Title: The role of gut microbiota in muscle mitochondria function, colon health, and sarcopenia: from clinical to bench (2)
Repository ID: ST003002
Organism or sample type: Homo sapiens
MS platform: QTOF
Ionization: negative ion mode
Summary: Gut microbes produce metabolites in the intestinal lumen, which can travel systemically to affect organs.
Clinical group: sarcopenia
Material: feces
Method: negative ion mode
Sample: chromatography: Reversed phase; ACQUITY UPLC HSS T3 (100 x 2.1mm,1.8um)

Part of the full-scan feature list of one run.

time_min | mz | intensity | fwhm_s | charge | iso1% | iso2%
12.15 | 756.992 | 6.2e2 | 3 | - | - | -
12.15 | 618.975 | 4.0e2 | 3 | - | - | -
12.15 | 202.986 | 3.6e2 | 5 | - | - | -
12.16 | 772.970 | 1.4e3 | 3 | - | - | -
12.16 | 536.972 | 1.3e3 | 3 | - | - | -
12.16 | 632.954 | 9.1e2 | 5 | - | - | -
12.16 | 156.982 | 8.9e2 | 7 | - | - | -
12.16 | 361.988 | 7.9e2 | 9 | - | - | -
12.16 | 334.975 | 6.8e2 | 7 | - | - | -
12.16 | 710.937 | 6.2e2 | 2 | - | - | -
12.16 | 129.024 | 5.9e2 | 6 | - | - | -
12.16 | 792.940 | 4.8e2 | 3 | - | - | -
12.16 | 774.969 | 4.4e2 | 2 | - | - | -
12.17 | 708.941 | 1.3e3 | 3 | - | - | -
12.17 | 848.956 | 1.1e3 | 2 | - | - | -
12.17 | 414.928 | 8.8e2 | 3 | - | - | -
12.17 | 790.943 | 8.6e2 | 3 | - | - | -
12.17 | 175.963 | 8.3e2 | 7 | - | - | -
12.17 | 396.958 | 5.4e2 | 4 | - | - | -
12.17 | 930.959 | 4.9e2 | 2 | - | - | -
12.17 | 650.932 | 4.6e2 | 3 | - | - | -
12.17 | 634.951 | 4.4e2 | 4 | - | - | -
12.17 | 652.924 | 4.3e2 | 3 | - | - | -
12.17 | 428.962 | 4.0e2 | 6 | - | - | -
12.17 | 412.986 | 4.0e2 | 5 | - | - | -
12.17 | 728.907 | 3.5e2 | 2 | - | - | -
12.17 | 354.937 | 2.8e2 | 5 | - | - | -
12.18 | 174.992 | 8.2e2 | 8 | - | - | -
12.18 | 377.966 | 8.0e2 | 9 | - | - | -
12.18 | 131.973 | 5.6e2 | 6 | - | - | -
12.18 | 388.887 | 5.5e2 | 6 | - | - | -
12.18 | 554.946 | 5.4e2 | 4 | - | - | -
12.18 | 570.921 | 4.3e2 | 2 | - | - | -
12.18 | 352.941 | 4.3e2 | 8 | - | - | -
12.18 | 982.900 | 3.6e2 | 2 | - | - | -
12.18 | 476.963 | 3.6e2 | 4 | - | - | -
12.19 | 370.919 | 7.8e2 | 5 | - | - | -
12.19 | 238.969 | 7.3e2 | 5 | - | - | -
12.19 | 413.912 | 6.1e2 | 6 | - | - | -
12.19 | 568.925 | 5.5e2 | 3 | - | - | -
12.19 | 190.983 | 3.9e2 | 5 | - | - | -
12.19 | 270.974 | 9.3e2 | 12 | - | - | -
12.19 | 368.922 | 8.9e2 | 6 | - | - | -
12.19 | 474.966 | 8.7e2 | 6 | - | - | -
12.19 | 415.907 | 5.5e2 | 5 | - | - | -
12.19 | 177.957 | 4.2e2 | 3 | - | - | -
12.19 | 263.035 | 3.9e2 | 6 | - | - | -
12.20 | 210.931 | 1.4e3 | 8 | - | - | -
12.20 | 237.950 | 1.2e3 | 8 | - | - | -
12.20 | 212.927 | 8.7e2 | 10 | - | - | -
12.20 | 386.892 | 5.5e2 | 6 | - | - | -
12.20 | 381.957 | 5.2e2 | 9 | - | - | -
12.21 | 316.978 | 4.8e2 | 9 | - | - | -
12.21 | 768.862 | 3.6e2 | 7 | - | - | -
12.22 | 221.025 | 3.7e2 | 2 | - | - | -
12.23 | 151.918 | 2.8e2 | 5 | - | - | -
12.24 | 239.945 | 4.6e2 | 6 | - | - | -
12.25 | 379.961 | 7.5e2 | 10 | - | - | -
12.25 | 370.889 | 4.5e2 | 6 | - | - | -
12.25 | 372.885 | 4.4e2 | 7 | - | - | -
12.26 | 274.917 | 6.0e2 | 11 | - | - | -
12.26 | 188.883 | 4.4e2 | 7 | - | - | -
12.26 | 981.015 | 4.0e2 | 12 | - | - | -
12.27 | 204.000 | 9.2e2 | 7 | - | - | -
12.27 | 103.977 | 4.9e2 | 7 | - | - | -
12.27 | 190.978 | 4.6e2 | 8 | - | - | -
12.28 | 214.896 | 6.1e2 | 9 | - | - | -
12.28 | 186.886 | 5.8e2 | 10 | - | - | -
12.28 | 194.881 | 3.2e2 | 4 | - | - | -
12.29 | 61.989 | 1.1e3 | 8 | - | - | -
12.29 | 352.917 | 8.6e2 | 10 | - | - | -
12.29 | 350.947 | 5.6e2 | 11 | - | - | -
12.29 | 129.870 | 4.5e2 | 6 | - | - | -
12.29 | 101.002 | 4.4e2 | 10 | - | - | -
12.29 | 215.901 | 3.6e2 | 7 | - | - | -
12.29 | 240.924 | 9.3e2 | 5 | - | - | -
12.29 | 212.902 | 6.3e2 | 8 | - | - | -
12.30 | 148.968 | 5.4e2 | 9 | - | - | -
12.30 | 206.974 | 5.3e2 | 3 | - | - | -
12.30 | 213.905 | 5.3e2 | 6 | - | - | -
12.30 | 279.233 | 2.8e2 | 3 | - | - | -
12.31 | 146.966 | 1.3e3 | 5 | - | - | -
12.31 | 194.956 | 1.0e3 | 7 | - | - | -
12.31 | 276.931 | 6.5e2 | 7 | - | - | -
12.31 | 150.938 | 4.6e2 | 7 | - | - | -
12.31 | 114.949 | 4.2e2 | 5 | - | - | -
12.31 | 127.873 | 4.1e2 | 11 | - | - | -
12.32 | 178.951 | 4.5e2 | 7 | - | - | -
12.32 | 159.939 | 4.0e2 | 4 | - | - | -
12.32 | 245.895 | 3.6e2 | 3 | - | - | -
12.33 | 177.913 | 1.1e3 | 4 | - | - | -
12.33 | 141.937 | 6.7e2 | 6 | - | - | -
12.33 | 170.833 | 5.1e2 | 2 | - | - | -
12.33 | 232.873 | 3.1e2 | 4 | - | - | -
12.34 | 136.892 | 1.5e3 | 10 | - | - | -
12.34 | 145.865 | 1.1e3 | 3 | - | - | -
12.34 | 191.858 | 1.0e3 | 3 | - | - | -
12.34 | 189.861 | 9.3e2 | 4 | - | - | -
12.34 | 216.881 | 8.2e2 | 4 | - | - | -
12.34 | 179.910 | 5.4e2 | 2 | - | - | -
12.34 | 218.876 | 5.1e2 | 3 | - | - | -
12.34 | 168.834 | 4.8e2 | 3 | - | - | -
12.34 | 193.854 | 2.8e2 | 3 | - | - | -
12.35 | 259.815 | 9.1e2 | 2 | - | - | -
12.35 | 172.882 | 6.3e2 | 11 | - | - | -
12.36 | 168.913 | 1.1e3 | 6 | - | - | -
12.36 | 190.853 | 9.5e2 | 6 | - | - | -
12.36 | 166.835 | 9.0e2 | 6 | - | - | -
12.36 | 170.910 | 6.7e2 | 7 | - | - | -
12.36 | 101.925 | 6.3e2 | 12 | - | - | -
12.36 | 223.847 | 6.2e2 | 4 | - | - | -
12.36 | 94.981 | 5.7e2 | 5 | - | - | -
12.36 | 294.853 | 2.9e2 | 3 | - | - | -
12.37 | 171.889 | 9.9e2 | 3 | - | - | -
12.37 | 955.968 | 7.9e2 | 3 | - | - | -
12.37 | 158.847 | 7.3e2 | 20 | - | - | -
12.37 | 146.867 | 6.8e2 | 2 | - | - | -
12.37 | 173.886 | 6.4e2 | 4 | - | - | -
12.37 | 92.929 | 6.0e2 | 4 | - | - | -
12.37 | 144.869 | 5.8e2 | 3 | - | - | -
12.37 | 208.825 | 4.2e2 | 4 | - | - | -
12.37 | 94.926 | 4.1e2 | 2 | - | - | -
12.37 | 250.873 | 3.2e2 | 5 | - | - | -
12.37 | 163.839 | 3.1e2 | 5 | - | - | -
12.38 | 193.816 | 1.3e3 | 5 | - | - | -
12.38 | 198.808 | 7.5e2 | 5 | - | - | -
12.38 | 196.811 | 6.4e2 | 4 | - | - | -
12.39 | 216.853 | 7.1e2 | 9 | - | - | -
12.39 | 243.790 | 4.5e2 | 12 | - | - | -
12.39 | 97.932 | 8.9e2 | 11 | - | - | -
12.39 | 201.905 | 4.3e2 | 11 | - | - | -
12.39 | 161.914 | 3.8e2 | 4 | - | - | -
12.40 | 200.904 | 4.3e2 | 15 | - | - | -
12.41 | 182.929 | 4.2e2 | 5 | - | - | -
12.41 | 295.736 | 3.5e2 | 3 | - | - | -
12.41 | 217.853 | 3.5e2 | 6 | - | - | -
12.42 | 222.952 | 1.5e3 | 15 | - | - | -
12.42 | 245.895 | 1.0e3 | 5 | - | - | -
12.42 | 115.921 | 4.7e2 | 11 | - | - | -
12.42 | 217.869 | 4.4e2 | 8 | - | - | -
12.42 | 148.968 | 3.7e2 | 13 | - | - | -
12.42 | 232.874 | 3.5e2 | 8 | - | - | -
12.42 | 200.805 | 2.6e2 | 4 | - | - | -
12.43 | 150.939 | 3.2e2 | 8 | - | - | -
12.44 | 241.793 | 7.0e2 | 9 | - | - | -
12.44 | 253.845 | 2.8e2 | 8 | - | - | -
12.45 | 157.863 | 4.3e2 | 19 | - | - | -
12.45 | 179.909 | 3.6e2 | 4 | - | - | -
12.46 | 141.017 | 7.3e2 | 9 | - | - | -
12.46 | 173.013 | 3.1e2 | 4 | - | - | -
12.47 | 201.834 | 3.8e2 | 3 | - | - | -
12.47 | 274.918 | 2.5e2 | 4 | - | - | -
12.48 | 59.015 | 4.1e2 | 8 | - | - | -
12.48 | 141.937 | 3.9e2 | 5 | - | - | -
12.48 | 255.232 | 3.2e2 | 7 | - | - | -
12.50 | 216.909 | 3.1e2 | 4 | - | - | -
12.53 | 223.848 | 8.1e2 | 13 | - | - | -
12.53 | 295.735 | 2.9e2 | 5 | - | - | -
12.53 | 94.981 | 2.6e2 | 3 | - | - | -
12.55 | 201.889 | 4.4e2 | 9 | - | - | -
12.56 | 195.933 | 1.2e3 | 19 | - | - | -
12.56 | 187.861 | 3.7e2 | 12 | - | - | -
12.56 | 134.866 | 3.5e2 | 5 | - | - | -
12.58 | 184.885 | 4.0e2 | 13 | - | - | -
12.58 | 249.977 | 3.9e2 | 8 | - | - | -
12.58 | 189.956 | 3.5e2 | 6 | - | - | -
12.58 | 185.874 | 3.5e2 | 7 | - | - | -
12.58 | 178.963 | 3.0e2 | 5 | - | - | -
12.58 | 177.845 | 9.2e2 | 12 | - | - | -
12.58 | 119.947 | 4.4e2 | 22 | - | - | -
12.60 | 127.871 | 5.6e2 | 13 | - | - | -
12.60 | 297.732 | 3.5e2 | 5 | - | - | -
12.60 | 181.839 | 3.5e2 | 10 | - | - | -
12.60 | 226.824 | 3.2e2 | 10 | - | - | -
12.61 | 143.865 | 1.4e3 | 15 | - | - | -
12.61 | 146.966 | 1.4e3 | 16 | - | - | -
12.61 | 198.907 | 1.0e3 | 17 | - | - | -
12.61 | 179.842 | 9.5e2 | 13 | - | - | -
12.61 | 125.874 | 7.1e2 | 14 | - | - | -
12.62 | 983.990 | 3.6e2 | 38 | - | - | -
12.62 | 981.015 | 3.4e2 | 11 | - | - | -
12.62 | 268.954 | 2.6e2 | 5 | - | - | -
12.63 | 181.937 | 4.7e2 | 10 | - | - | -
12.63 | 216.880 | 2.7e2 | 4 | - | - | -
12.66 | 257.924 | 4.8e2 | 27 | - | - | -
12.66 | 221.824 | 4.2e2 | 3 | - | - | -
12.67 | 200.945 | 3.5e2 | 11 | - | - | -
12.68 | 101.925 | 3.0e2 | 9 | - | - | -
12.68 | 272.828 | 4.5e2 | 21 | - | - | -
12.68 | 260.873 | 2.8e2 | 6 | - | - | -
12.69 | 196.885 | 6.0e2 | 10 | - | - | -
12.71 | 81.954 | 1.6e3 | 16 | - | - | -
12.71 | 352.823 | 1.0e3 | 21 | - | - | -
12.71 | 368.790 | 6.3e2 | 14 | - | - | -
12.71 | 218.886 | 4.3e2 | 16 | - | - | -
12.72 | 152.918 | 6.3e2 | 15 | - | - | -
12.72 | 118.942 | 4.3e2 | 7 | - | - | -
12.72 | 259.838 | 4.0e2 | 6 | - | - | -
12.72 | 80.958 | 2.8e2 | 6 | - | - | -
12.73 | 179.882 | 9.7e2 | 16 | - | - | -
